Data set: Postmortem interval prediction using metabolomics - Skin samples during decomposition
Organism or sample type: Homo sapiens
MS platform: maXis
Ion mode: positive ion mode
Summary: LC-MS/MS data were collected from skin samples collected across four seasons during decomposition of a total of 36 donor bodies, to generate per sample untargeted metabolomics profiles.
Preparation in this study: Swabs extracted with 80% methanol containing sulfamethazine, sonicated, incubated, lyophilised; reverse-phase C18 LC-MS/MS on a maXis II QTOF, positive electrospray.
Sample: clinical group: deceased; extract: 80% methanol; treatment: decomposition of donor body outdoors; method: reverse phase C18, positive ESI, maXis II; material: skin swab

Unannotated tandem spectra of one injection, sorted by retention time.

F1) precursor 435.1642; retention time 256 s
433.2494 / 10;
433.2133 / 9;
417.2297 / 5;
416.2349 / 9;
415.2353 / 52;
397.2178 / 11;
246.1384 / 14;
245.1361 / 100;
228.1326 / 22;
227.1283 / 74;
189.1132 / 18;
171.0984 / 12;
125.0971 / 8;
97.1009 / 7

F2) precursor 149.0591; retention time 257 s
149.0563 / 100;
105.0341 / 32

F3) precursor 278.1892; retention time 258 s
261.1835 / 37;
261.1357 / 52;
250.1297 / 42;
244.1976 / 43;
233.1296 / 100;
203.0831 / 50;
199.1555 / 37;
192.0707 / 36;
191.0820 / 90;
179.0817 / 47;
175.1182 / 37;
135.1061 / 37;
105.0717 / 43;
91.0581 / 37

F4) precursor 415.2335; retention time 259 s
398.2975 / 59;
398.2307 / 66;
381.2002 / 61;
379.2426 / 59;
363.1749 / 61;
337.1430 / 60;
266.1740 / 69;
261.1106 / 100;
241.1600 / 66;
224.0861 / 61;
155.0985 / 62;
125.0686 / 72;
123.1170 / 77;
97.1019 / 71

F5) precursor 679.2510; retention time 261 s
471.1902 / 12;
369.2308 / 6;
367.2163 / 4;
367.1395 / 6;
367.1110 / 5;
366.1424 / 33;
365.1992 / 5;
365.1361 / 100;
353.2383 / 7;
351.1977 / 6;
349.1726 / 5;
339.0985 / 4;
338.1084 / 17;
337.1075 / 66

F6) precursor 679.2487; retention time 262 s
369.2207 / 5;
367.2162 / 6;
367.1340 / 5;
366.1346 / 37;
366.0462 / 4;
365.1936 / 12;
365.1336 / 100;
353.2319 / 7;
352.1988 / 6;
351.2162 / 8;
338.1019 / 17;
337.1011 / 89;
277.2179 / 5;
195.1453 / 5

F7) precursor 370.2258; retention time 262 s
370.2231 / 81;
368.2204 / 22;
368.1832 / 24;
323.1721 / 25;
295.1582 / 20;
282.1398 / 59;
281.1344 / 77;
251.1288 / 20;
223.1262 / 16;
222.1107 / 18;
210.1177 / 17;
209.1152 / 100;
209.0817 / 26;
189.1130 / 23

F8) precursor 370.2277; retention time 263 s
370.2266 / 63;
368.2134 / 35;
368.1745 / 16;
351.2085 / 13;
333.1757 / 8;
323.1791 / 9;
282.1267 / 14;
281.1379 / 100;
251.1243 / 10;
209.1169 / 23;
208.0965 / 9;
195.0931 / 9;
195.0480 / 7;
109.1040 / 7

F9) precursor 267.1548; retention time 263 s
267.1518 / 100;
254.1173 / 8;
251.2245 / 7;
251.1669 / 8;
250.2089 / 9;
249.1885 / 13;
241.0686 / 9;
207.0676 / 9;
205.0914 / 8;
197.1065 / 7;
194.1145 / 9;
193.0325 / 8;
163.0918 / 13;
123.1032 / 8

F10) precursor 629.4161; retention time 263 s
629.4169 / 100;
627.3382 / 46;
627.3084 / 27;
453.2547 / 18;
402.7743 / 21;
369.2041 / 17;
359.1814 / 18;
351.2171 / 23;
337.1114 / 21;
319.1441 / 17;
271.2226 / 22;
265.1472 / 17;
197.0581 / 17;
163.1065 / 17

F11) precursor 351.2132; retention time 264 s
351.2124 / 100;
349.2527 / 1;
349.1948 / 9;
349.1118 / 1;
334.2086 / 1;
333.2883 / 1;
333.2211 / 1;
333.1935 / 1;
315.1861 / 1;
293.2101 / 1;
211.1255 / 1;
133.1010 / 1;
125.0937 / 1;
107.0859 / 1

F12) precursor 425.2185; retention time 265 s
425.2161 / 100;
423.2368 / 23;
401.1987 / 10;
392.1613 / 12;
367.1945 / 12;
325.1753 / 13;
293.2133 / 11;
283.0482 / 10;
279.1071 / 13;
271.1496 / 11;
261.1156 / 15;
177.0987 / 12;
166.1203 / 20;
161.1224 / 11

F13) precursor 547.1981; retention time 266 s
545.3586 / 5;
493.2987 / 3;
339.2800 / 3;
339.0996 / 3;
338.1095 / 22;
338.0536 / 5;
337.1034 / 100;
335.1841 / 3;
311.1176 / 4;
307.1903 / 3;
285.1062 / 4;
233.0824 / 9;
233.0652 / 9

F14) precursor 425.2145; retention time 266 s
425.2154 / 100;
423.2460 / 30;
423.2194 / 24;
407.2226 / 11;
329.1775 / 8;
306.0764 / 8;
301.0732 / 12;
285.1086 / 10;
265.0425 / 8;
254.1440 / 8;
217.0819 / 8;
195.0914 / 8;
165.0885 / 8;
123.0352 / 8

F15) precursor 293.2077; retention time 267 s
293.2064 / 100;
291.1727 / 11;
276.2033 / 21;
274.1668 / 20;
273.1926 / 11;
248.2238 / 10;
178.1568 / 10;
169.0906 / 11;
167.0659 / 10;
151.1052 / 14;
147.1243 / 11;
107.0865 / 10;
95.0890 / 13;
91.0550 / 14

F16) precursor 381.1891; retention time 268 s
381.1886 / 100;
379.2153 / 64;
379.1724 / 83;
379.1474 / 77;
363.2204 / 39;
363.1803 / 40;
335.1795 / 33;
277.2281 / 50;
275.0651 / 33;
274.0901 / 36;
251.1209 / 47;
247.0728 / 36;
239.1254 / 36;
104.0605 / 34

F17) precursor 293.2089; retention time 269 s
293.2063 / 100;
291.1878 / 17;
277.2155 / 21;
209.1293 / 12;
201.1569 / 13;
195.1387 / 19;
183.0948 / 12;
177.0943 / 13;
173.1148 / 14;
165.0937 / 15;
163.1133 / 16;
133.0997 / 17;
123.0514 / 18;
111.0814 / 20

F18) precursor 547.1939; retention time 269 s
545.3735 / 3;
545.3287 / 4;
545.2697 / 5;
339.0926 / 5;
338.1022 / 16;
338.0667 / 6;
337.1049 / 100;
261.1066 / 7;
233.0806 / 14;
182.0856 / 3

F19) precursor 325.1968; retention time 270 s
323.1897 / 100;
309.1732 / 66;
308.1992 / 70;
307.1883 / 97;
307.1433 / 71;
306.1554 / 64;
291.1891 / 81;
271.1661 / 82;
197.1213 / 63;
177.1366 / 75;
143.1104 / 67;
109.1029 / 66;
99.0804 / 62;
95.0819 / 93

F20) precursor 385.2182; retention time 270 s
385.2215 / 100;
383.3277 / 16;
383.2901 / 24;
383.1968 / 42;
368.2448 / 15;
367.2094 / 19;
297.1051 / 16;
291.1982 / 23;
267.1189 / 23;
223.1296 / 15;
211.0744 / 30;
195.0959 / 72;
178.1326 / 17;
93.0725 / 14

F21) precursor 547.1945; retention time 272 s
545.3465 / 4;
545.2814 / 6;
529.3624 / 4;
375.1401 / 4;
339.1001 / 6;
338.1106 / 17;
338.0719 / 6;
337.1031 / 100;
335.1836 / 7;
307.1638 / 4;
295.1267 / 4;
234.0788 / 7;
233.0759 / 18;
231.1255 / 4

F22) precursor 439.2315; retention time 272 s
439.2284 / 100;
437.2893 / 35;
437.2219 / 56;
423.2494 / 23;
397.1231 / 22;
393.2549 / 22;
388.2479 / 24;
293.2183 / 22;
235.1323 / 21;
233.0723 / 44;
209.0915 / 23;
195.0919 / 29;
191.1039 / 21;
167.0280 / 21

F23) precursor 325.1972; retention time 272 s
325.1954 / 100;
309.2020 / 30;
309.1281 / 19;
307.2114 / 20;
307.1778 / 25;
307.1460 / 22;
291.1833 / 40;
289.2301 / 20;
279.1985 / 23;
263.2038 / 18;
189.0968 / 23;
179.1068 / 18;
157.1031 / 19;
147.0884 / 19

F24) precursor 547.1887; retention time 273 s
545.2599 / 5;
527.2852 / 5;
395.2996 / 4;
338.1083 / 15;
337.2327 / 4;
337.1022 / 100;
335.1838 / 4;
333.2026 / 9;
309.1764 / 5;
243.1573 / 4;
233.0790 / 26;
171.0874 / 4;
166.0525 / 5;
153.0848 / 5

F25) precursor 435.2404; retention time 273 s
433.2582 / 100;
433.2163 / 72;
433.1660 / 21;
433.0497 / 20;
376.1884 / 21;
331.2112 / 24;
262.1169 / 36;
245.1358 / 24;
233.0748 / 65;
227.1314 / 20;
189.1049 / 23;
153.0906 / 21;
139.0811 / 20;
132.0993 / 24

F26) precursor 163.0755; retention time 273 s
163.0726 / 100;
107.0749 / 8;
105.0327 / 31

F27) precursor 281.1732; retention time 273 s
271.0781 / 52;
265.2640 / 100;
264.1070 / 50;
263.1948 / 93;
263.1605 / 95;
243.0240 / 54;
235.1747 / 52;
204.1797 / 48;
193.1227 / 57;
173.1364 / 53;
129.0827 / 48;
95.0898 / 58;
95.0744 / 76;
93.0733 / 64

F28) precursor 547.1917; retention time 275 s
545.3356 / 5;
545.2861 / 8;
338.1020 / 22;
337.2339 / 5;
337.1004 / 100;
335.1833 / 6;
329.1454 / 4;
314.1077 / 4;
307.1553 / 5;
293.2256 / 4;
261.0927 / 6;
234.0827 / 6;
233.0780 / 11;
185.1227 / 4

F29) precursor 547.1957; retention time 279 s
545.3430 / 7;
545.3114 / 9;
339.1013 / 4;
338.1036 / 15;
338.0556 / 5;
337.1041 / 100;
337.0242 / 7;
333.1737 / 4;
307.1628 / 4;
261.1097 / 4;
238.0369 / 4;
233.0779 / 9;
231.1186 / 4;
143.0803 / 4

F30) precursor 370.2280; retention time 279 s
370.2236 / 32;
368.2177 / 100;
355.2563 / 44;
353.2631 / 50;
351.2692 / 37;
334.2321 / 42;
333.1707 / 30;
323.1896 / 40;
293.2024 / 36;
279.2297 / 32;
233.2271 / 36;
225.1099 / 38;
199.1496 / 38;
163.0616 / 31

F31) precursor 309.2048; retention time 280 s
307.1850 / 43;
307.1563 / 33;
293.2074 / 47;
292.2003 / 33;
291.1971 / 100;
290.2157 / 28;
275.2029 / 51;
265.1859 / 34;
235.1409 / 46;
221.1193 / 29;
203.0983 / 33;
193.1169 / 46;
191.1066 / 28;
165.1239 / 34

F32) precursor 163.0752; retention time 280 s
163.0733 / 100;
145.1203 / 18;
105.0391 / 64

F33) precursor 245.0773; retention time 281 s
245.0755 / 100;
229.0960 / 7;
217.1270 / 5;
213.0471 / 6;
209.0932 / 8;
205.0550 / 9;
198.9788 / 2;
171.0835 / 6;
170.1593 / 8;
153.1256 / 7;
113.0621 / 5;
111.0826 / 5;
91.0620 / 7;
83.0574 / 7

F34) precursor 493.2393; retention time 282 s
493.2415 / 100;
491.3314 / 8;
491.2747 / 12;
477.2386 / 6;
475.2563 / 5;
388.2136 / 6;
337.0584 / 5;
305.1405 / 9;
293.1862 / 7;
250.1033 / 8;
249.1131 / 27;
245.1424 / 7;
233.0786 / 8;
167.1078 / 6

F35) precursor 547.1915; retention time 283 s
545.3634 / 10;
545.2198 / 5;
544.3229 / 6;
339.1085 / 6;
338.1096 / 21;
337.1055 / 100;
337.0292 / 5;
335.2208 / 4;
335.1849 / 6;
333.1562 / 4;
307.2032 / 4;
261.1143 / 6;
233.0767 / 21;
201.1698 / 5

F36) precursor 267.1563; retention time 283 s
251.1904 / 76;
249.1634 / 71;
240.1164 / 83;
222.0891 / 59;
208.2018 / 77;
203.1752 / 72;
177.1219 / 67;
165.1248 / 100;
136.0775 / 60;
115.0748 / 63;
109.0987 / 58;
105.0722 / 71;
105.0283 / 63;
100.0912 / 73

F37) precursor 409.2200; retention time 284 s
407.2441 / 100;
391.2189 / 38;
362.2365 / 29;
347.1555 / 30;
345.1836 / 31;
319.2290 / 27;
294.1720 / 35;
278.2096 / 30;
222.0695 / 33;
221.1119 / 28;
195.0906 / 27;
177.1299 / 31;
142.0962 / 33;
127.0462 / 29

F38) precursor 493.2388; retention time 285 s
493.2409 / 100;
491.2938 / 5;
491.2485 / 10;
491.2095 / 4;
473.2751 / 2;
422.2574 / 3;
367.1667 / 3;
321.1703 / 3;
297.1476 / 2;
267.2130 / 2;
226.1788 / 3;
177.1624 / 3;
177.0794 / 3;
139.1158 / 2

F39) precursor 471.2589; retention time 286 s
469.1939 / 30;
454.2589 / 43;
453.2398 / 68;
399.1940 / 17;
301.2211 / 21;
283.1545 / 28;
262.1166 / 37;
261.1089 / 100;
245.1382 / 46;
233.0745 / 27;
228.1396 / 26;
228.1252 / 19;
227.1283 / 92;
182.1151 / 18

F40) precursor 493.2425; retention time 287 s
491.3034 / 100;
491.2707 / 54;
491.2483 / 64;
321.1732 / 35;
301.1884 / 34;
296.0935 / 35;
261.2341 / 36;
249.1329 / 43;
239.1279 / 40;
233.1553 / 58;
213.0938 / 35;
194.1117 / 45;
181.1242 / 49;
150.0598 / 50

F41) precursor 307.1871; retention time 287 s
307.1842 / 54;
305.1635 / 27;
291.1942 / 87;
290.1849 / 40;
289.1840 / 100;
289.1265 / 20;
288.1785 / 21;
261.1726 / 22;
229.0670 / 23;
210.1204 / 27;
197.0504 / 22;
195.1045 / 23;
149.0641 / 27;
95.0497 / 20

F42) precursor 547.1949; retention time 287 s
545.3550 / 8;
545.3185 / 12;
545.2691 / 19;
529.2702 / 9;
511.2886 / 8;
416.2175 / 8;
341.1901 / 11;
339.1283 / 7;
338.1040 / 29;
337.1043 / 100;
261.1116 / 8;
233.0771 / 44;
231.1228 / 9;
227.1289 / 8

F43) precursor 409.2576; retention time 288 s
409.2528 / 100;
407.2321 / 25;
407.1791 / 20;
365.2326 / 14;
333.1288 / 15;
317.1935 / 14;
281.1221 / 21;
238.1464 / 22;
229.0788 / 16;
197.1124 / 14;
177.1060 / 15;
153.0968 / 15;
135.1197 / 15;
132.0873 / 18

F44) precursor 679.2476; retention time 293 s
677.4485 / 4;
367.1968 / 19;
367.1507 / 9;
366.1436 / 22;
365.1981 / 9;
365.1356 / 100;
353.2070 / 4;
351.2098 / 13;
349.1730 / 4;
338.1101 / 10;
337.2298 / 4;
337.1033 / 36;
335.2179 / 7;
333.2043 / 5

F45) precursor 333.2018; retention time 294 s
333.2003 / 100;
297.2309 / 7;
280.2190 / 6;
279.2337 / 21;
261.2206 / 6;
233.2327 / 9;
175.0978 / 4;
173.1091 / 5;
159.1031 / 5;
151.1470 / 5;
150.0664 / 5;
149.0605 / 21;
105.0291 / 5;
93.0686 / 4

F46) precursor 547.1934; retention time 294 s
545.3550 / 4;
545.2897 / 5;
338.1094 / 17;
337.2335 / 11;
337.1758 / 4;
337.1001 / 100;
337.0342 / 6;
295.2298 / 4;
261.1081 / 5;
234.0815 / 6;
233.0804 / 32;
233.0329 / 5;
207.1243 / 4;
95.0876 / 5

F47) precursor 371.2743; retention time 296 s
369.2604 / 48;
369.2362 / 37;
355.1967 / 31;
354.2705 / 30;
353.2761 / 41;
351.2606 / 100;
351.2153 / 33;
279.2294 / 54;
270.1979 / 31;
269.1435 / 29;
255.1244 / 46;
229.1360 / 65;
180.0980 / 34;
124.1230 / 33

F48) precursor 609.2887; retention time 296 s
609.2960 / 100;
607.3499 / 39;
423.2056 / 14;
365.1353 / 28;
351.2244 / 11;
337.0966 / 11;
307.1877 / 11;
297.2426 / 15;
297.2006 / 13;
296.2303 / 12;
295.2288 / 11;
295.1523 / 12;
293.1793 / 18;
268.1566 / 11

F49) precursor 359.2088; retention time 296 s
357.2238 / 75;
343.2160 / 43;
341.1979 / 40;
339.2630 / 46;
321.2334 / 39;
295.2246 / 35;
189.1069 / 48;
164.0798 / 32;
163.0711 / 64;
163.0408 / 39;
161.0888 / 42;
153.0945 / 100;
105.0344 / 39;
101.0596 / 32

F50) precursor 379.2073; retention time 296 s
377.2794 / 40;
377.2358 / 35;
377.2042 / 100;
361.2516 / 34;
361.1619 / 32;
355.1732 / 27;
343.2106 / 33;
257.1945 / 29;
231.1355 / 49;
209.1162 / 27;
203.1185 / 35;
187.0785 / 33;
165.1283 / 29;
85.0313 / 35

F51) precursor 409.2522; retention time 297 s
409.2518 / 100;
407.2453 / 12;
407.1924 / 8;
394.1481 / 7;
391.2381 / 7;
351.1653 / 11;
341.1317 / 7;
291.1974 / 7;
263.0847 / 7;
221.1031 / 7;
197.1384 / 7;
171.1082 / 7;
161.0280 / 8;
149.1033 / 8

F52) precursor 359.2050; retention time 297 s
357.2160 / 56;
321.2189 / 23;
295.1804 / 21;
235.1900 / 17;
207.0828 / 18;
197.1119 / 17;
189.1139 / 23;
179.1051 / 21;
164.0846 / 20;
163.0765 / 100;
141.0757 / 17;
135.0912 / 23;
130.1206 / 19;
107.0423 / 19

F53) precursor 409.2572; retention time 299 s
409.2562 / 100;
407.2280 / 22;
407.1863 / 20;
394.1999 / 9;
387.1683 / 9;
359.2510 / 7;
294.1337 / 8;
263.1702 / 9;
261.0390 / 10;
231.0367 / 7;
227.1020 / 9;
217.0489 / 7;
195.1557 / 7;
96.0875 / 8

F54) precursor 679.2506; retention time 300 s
369.2324 / 6;
367.2479 / 6;
367.2043 / 24;
367.1346 / 9;
366.1391 / 27;
365.1954 / 10;
365.1340 / 100;
351.2055 / 13;
338.1096 / 14;
337.1051 / 51;
337.0651 / 20;
336.1969 / 6;
335.2175 / 33;
333.1926 / 6

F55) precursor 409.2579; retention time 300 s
409.2565 / 100;
407.2729 / 9;
407.2330 / 16;
407.1917 / 13;
391.2089 / 20;
375.3232 / 13;
337.2129 / 8;
299.1397 / 9;
275.1330 / 8;
259.1837 / 9;
233.0937 / 9;
222.1395 / 10;
205.1146 / 11;
100.0785 / 9

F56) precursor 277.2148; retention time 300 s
259.1986 / 47;
233.1287 / 52;
232.1769 / 51;
206.1541 / 50;
169.1154 / 52;
160.9976 / 45;
145.1104 / 51;
141.1181 / 50;
131.0863 / 75;
121.1059 / 93;
111.0759 / 63;
109.0978 / 100;
107.0882 / 46;
91.0551 / 50

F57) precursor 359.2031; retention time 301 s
357.2678 / 25;
357.2026 / 27;
341.1975 / 50;
287.1284 / 21;
211.0619 / 18;
189.1098 / 29;
175.1199 / 19;
163.0786 / 100;
163.0323 / 18;
158.1030 / 20;
155.1024 / 19;
119.0923 / 22;
99.0785 / 22;
95.0878 / 23

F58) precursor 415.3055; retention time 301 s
413.2836 / 100;
413.2136 / 46;
406.2429 / 23;
397.7197 / 22;
397.2213 / 24;
379.2480 / 53;
338.1326 / 24;
327.1392 / 24;
294.2234 / 35;
211.1256 / 29;
208.1736 / 29;
195.0982 / 23;
189.1160 / 24;
155.0829 / 25

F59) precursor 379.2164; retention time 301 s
377.2213 / 100;
377.1836 / 27;
343.2328 / 18;
342.1749 / 17;
331.1834 / 16;
277.1123 / 16;
241.0494 / 17;
215.0440 / 15;
196.1143 / 17;
189.1013 / 17;
149.0425 / 16;
111.0399 / 16;
97.1071 / 17;
95.0891 / 19

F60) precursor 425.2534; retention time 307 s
425.2482 / 78;
423.2353 / 100;
423.1935 / 46;
409.2492 / 19;
313.1658 / 38;
313.1253 / 18;
299.1251 / 20;
281.1247 / 17;
275.0613 / 28;
263.1695 / 18;
237.1435 / 32;
180.9911 / 21;
117.0774 / 19;
99.0281 / 18

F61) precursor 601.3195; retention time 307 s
599.3341 / 37;
598.3153 / 26;
584.3147 / 28;
583.3030 / 71;
583.2540 / 31;
415.2256 / 23;
413.2181 / 100;
397.2249 / 41;
365.1338 / 95;
337.1115 / 27;
335.2153 / 41;
227.1277 / 81;
189.1068 / 31;
107.0840 / 25

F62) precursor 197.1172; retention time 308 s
197.1144 / 100;
182.0387 / 6;
181.1245 / 7;
179.1049 / 28;
137.0913 / 5;
133.0910 / 7;
131.0814 / 6;
119.0854 / 12;
105.0633 / 8;
98.0708 / 5;
97.0644 / 7;
91.0580 / 9;
81.0365 / 9;
81.0143 / 8

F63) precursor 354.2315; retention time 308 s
352.2559 / 22;
352.2201 / 24;
335.2334 / 15;
335.2031 / 17;
319.2353 / 18;
270.1447 / 13;
251.1247 / 21;
238.1329 / 14;
237.1122 / 100;
195.1069 / 13;
175.0785 / 15;
149.0624 / 20;
99.0768 / 19;
83.0486 / 12

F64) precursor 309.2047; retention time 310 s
309.2020 / 100;
307.2342 / 11;
293.2156 / 28;
293.1838 / 14;
292.1976 / 31;
291.1930 / 70;
289.1765 / 14;
275.2001 / 11;
263.2029 / 13;
191.1405 / 17;
165.1283 / 16;
161.0955 / 20;
153.1246 / 19;
107.0477 / 13

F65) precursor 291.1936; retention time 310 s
289.1277 / 43;
275.1991 / 78;
237.1861 / 43;
229.0370 / 48;
205.1221 / 44;
177.0854 / 47;
172.0087 / 42;
170.1568 / 41;
151.1138 / 100;
142.9422 / 44;
131.0840 / 54;
129.0899 / 51;
119.0905 / 43;
107.0731 / 68

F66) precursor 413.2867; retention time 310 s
413.2839 / 100;
411.2701 / 18;
411.2054 / 15;
389.2216 / 22;
377.2622 / 18;
263.1001 / 17;
241.1882 / 19;
225.0913 / 16;
196.0838 / 15;
193.1452 / 16;
184.0852 / 16;
177.0601 / 19;
157.1107 / 19;
119.0861 / 16

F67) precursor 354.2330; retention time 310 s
354.2284 / 55;
352.2260 / 29;
352.1861 / 23;
336.2123 / 42;
291.1935 / 26;
273.0393 / 24;
238.0975 / 24;
237.1126 / 100;
226.1141 / 22;
220.1394 / 22;
207.1414 / 25;
151.1100 / 37;
135.1246 / 24;
101.0540 / 22

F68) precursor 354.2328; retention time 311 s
352.1734 / 87;
337.2086 / 64;
301.0863 / 60;
290.2167 / 65;
278.1410 / 93;
274.0951 / 70;
249.1204 / 61;
238.1159 / 63;
225.0029 / 64;
217.1488 / 100;
195.0770 / 64;
191.0663 / 75;
163.1138 / 69;
121.0619 / 63

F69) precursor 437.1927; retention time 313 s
437.1970 / 100;
435.2511 / 23;
435.1626 / 7;
417.3244 / 7;
369.1944 / 6;
357.2712 / 7;
351.1797 / 18;
305.1916 / 6;
239.1459 / 6;
226.0888 / 7;
190.0535 / 6;
172.1210 / 7;
111.1132 / 6;
95.0759 / 8

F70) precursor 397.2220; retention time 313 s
395.2099 / 71;
395.1060 / 91;
395.0859 / 61;
380.2622 / 85;
371.2161 / 100;
354.1396 / 73;
298.0664 / 62;
277.1711 / 98;
272.1553 / 86;
261.1871 / 74;
225.0944 / 88;
157.0685 / 68;
114.0932 / 74;
107.0438 / 69

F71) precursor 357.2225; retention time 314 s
355.2875 / 100;
355.2342 / 58;
350.1425 / 24;
337.2007 / 22;
277.2166 / 40;
259.1349 / 31;
214.1088 / 29;
213.1155 / 24;
183.0869 / 22;
181.1199 / 52;
179.0697 / 57;
163.0777 / 23;
125.0237 / 22;
123.0866 / 22

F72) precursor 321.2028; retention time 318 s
321.2045 / 100;
319.3099 / 6;
319.1829 / 6;
305.2311 / 3;
305.1620 / 5;
304.2380 / 3;
302.2220 / 4;
259.1541 / 4;
215.1782 / 4;
177.1280 / 3;
176.0880 / 6;
169.0956 / 4;
165.0473 / 4;
95.0858 / 4

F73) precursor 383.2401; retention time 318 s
383.2437 / 100;
381.2304 / 38;
381.1339 / 45;
381.0652 / 13;
367.2457 / 27;
365.2247 / 31;
345.2057 / 15;
309.1740 / 16;
295.1584 / 17;
293.2065 / 16;
255.1133 / 31;
241.1038 / 18;
198.1990 / 13;
107.0891 / 13

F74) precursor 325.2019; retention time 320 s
325.2053 / 100;
323.1683 / 28;
309.2299 / 58;
309.1809 / 59;
308.2126 / 33;
291.2036 / 72;
289.1723 / 46;
247.0893 / 41;
217.1908 / 34;
191.0879 / 38;
189.1112 / 35;
167.0954 / 41;
97.0935 / 50;
95.0770 / 39

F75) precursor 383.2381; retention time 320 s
383.2374 / 100;
381.2068 / 10;
381.1347 / 15;
367.2450 / 13;
293.2105 / 34;
291.2057 / 11;
281.1333 / 15;
255.1163 / 27;
229.0722 / 8;
193.1250 / 10;
188.0314 / 9;
177.1193 / 10;
169.0536 / 20;
156.0391 / 14

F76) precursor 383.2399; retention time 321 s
381.2736 / 33;
381.1980 / 59;
381.1247 / 45;
365.2291 / 30;
364.2530 / 35;
305.1612 / 29;
295.1302 / 31;
281.1281 / 72;
273.1562 / 35;
265.1797 / 43;
241.1026 / 42;
237.1068 / 100;
195.0980 / 67;
164.1147 / 37

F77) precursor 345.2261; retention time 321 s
326.2404 / 13;
325.2397 / 16;
251.2010 / 27;
229.1443 / 14;
227.1260 / 9;
201.1125 / 18;
200.0804 / 9;
189.1106 / 15;
164.0852 / 11;
163.0740 / 100;
155.1115 / 8;
137.0938 / 11;
105.0335 / 16;
95.0865 / 28

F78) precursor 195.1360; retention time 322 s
195.1337 / 100;
177.1342 / 20;
160.1131 / 11;
159.1199 / 11;
149.1356 / 20;
149.1007 / 12;
135.1214 / 18;
133.1055 / 13;
123.1144 / 14;
109.0993 / 14;
97.0642 / 24;
95.0893 / 13;
83.0834 / 19;
81.0677 / 20

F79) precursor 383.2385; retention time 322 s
383.2361 / 100;
381.1249 / 25;
367.2630 / 17;
339.2636 / 16;
282.1169 / 18;
281.1384 / 100;
275.1781 / 13;
207.0945 / 14;
195.1391 / 14;
195.1010 / 31;
171.0294 / 13;
169.0492 / 37;
160.1196 / 16;
107.0798 / 15

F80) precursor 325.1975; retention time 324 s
325.1964 / 84;
309.2375 / 61;
308.2660 / 34;
307.2622 / 100;
307.1833 / 26;
291.1911 / 33;
215.1241 / 35;
215.1018 / 26;
169.1230 / 45;
150.0684 / 24;
149.0566 / 37;
125.0983 / 30;
123.1134 / 24;
109.1040 / 62

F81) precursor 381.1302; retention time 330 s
379.2374 / 100;
379.1808 / 63;
363.2282 / 58;
346.1783 / 47;
291.1140 / 62;
257.1192 / 77;
253.1035 / 68;
247.0874 / 64;
245.1581 / 98;
192.1503 / 50;
163.1151 / 70;
121.1003 / 66;
107.0700 / 55;
95.0865 / 65

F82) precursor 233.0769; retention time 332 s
233.0785 / 100;
224.1913 / 2;
217.1923 / 4;
211.0552 / 3;
197.0194 / 1;
175.1541 / 2;
162.8737 / 3;
156.0824 / 2;
137.1210 / 2;
109.0686 / 3;
105.0176 / 2;
99.0838 / 1

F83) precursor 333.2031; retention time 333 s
333.2015 / 100;
331.1843 / 5;
293.0985 / 4;
279.2389 / 3;
278.1547 / 3;
269.0784 / 3;
225.0836 / 3;
215.0174 / 4;
150.0661 / 5;
149.0592 / 35;
137.1100 / 3;
134.0481 / 3;
107.0849 / 5;
105.0308 / 3

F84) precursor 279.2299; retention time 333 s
263.2290 / 56;
261.2261 / 70;
261.1799 / 76;
245.2260 / 66;
238.0734 / 55;
191.1516 / 49;
181.1257 / 69;
137.1313 / 67;
135.1113 / 84;
128.1008 / 61;
121.0961 / 50;
113.0959 / 57;
95.0836 / 100;
81.0725 / 89

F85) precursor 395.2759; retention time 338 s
395.2760 / 100;
393.2548 / 7;
393.1898 / 13;
297.2466 / 11;
291.1394 / 7;
278.2223 / 6;
277.2049 / 7;
277.1849 / 5;
240.1711 / 5;
210.0540 / 5;
141.1227 / 6;
135.1178 / 6;
109.0468 / 5;
105.0334 / 6

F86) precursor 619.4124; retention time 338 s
617.3835 / 5;
365.1285 / 5;
351.2145 / 5;
337.2325 / 13;
337.1058 / 17;
335.2129 / 11;
334.2083 / 15;
333.2049 / 100;
311.2182 / 6;
310.2153 / 6;
309.2029 / 23;
307.1856 / 9;
293.2094 / 7;
221.1036 / 5

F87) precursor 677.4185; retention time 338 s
367.2102 / 19;
367.1503 / 7;
366.2300 / 4;
366.1377 / 22;
365.2317 / 28;
365.1351 / 100;
363.2082 / 5;
351.2190 / 4;
338.1050 / 7;
337.2301 / 17;
337.1072 / 39;
335.2215 / 16;
333.2044 / 16;
195.1029 / 6

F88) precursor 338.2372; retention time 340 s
338.2358 / 100;
336.2618 / 12;
336.2287 / 22;
336.2017 / 15;
321.2386 / 6;
319.2222 / 9;
304.1994 / 7;
293.2275 / 11;
263.1706 / 6;
256.0607 / 7;
239.1110 / 7;
232.1095 / 7;
97.0918 / 8;
95.0779 / 11

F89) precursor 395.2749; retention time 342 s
395.2773 / 100;
393.2504 / 9;
393.2177 / 13;
393.1703 / 6;
376.2468 / 8;
372.2005 / 5;
343.1782 / 7;
337.2737 / 5;
304.2313 / 10;
303.2268 / 5;
294.2122 / 5;
179.1064 / 5;
162.0981 / 5;
108.0405 / 6

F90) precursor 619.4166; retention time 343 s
617.3781 / 27;
352.2192 / 22;
352.1185 / 33;
351.2113 / 77;
351.1766 / 34;
351.1189 / 72;
337.1000 / 62;
335.2153 / 27;
334.2084 / 27;
333.2047 / 100;
309.1987 / 27;
292.1942 / 22;
291.1913 / 76;
207.1049 / 22

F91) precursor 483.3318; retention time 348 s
481.2848 / 40;
466.3079 / 51;
465.3149 / 100;
465.2457 / 49;
447.3043 / 43;
429.2934 / 32;
391.2626 / 28;
293.2036 / 37;
291.1985 / 28;
267.1137 / 31;
233.1491 / 52;
233.0852 / 29;
196.1381 / 31;
167.1423 / 31
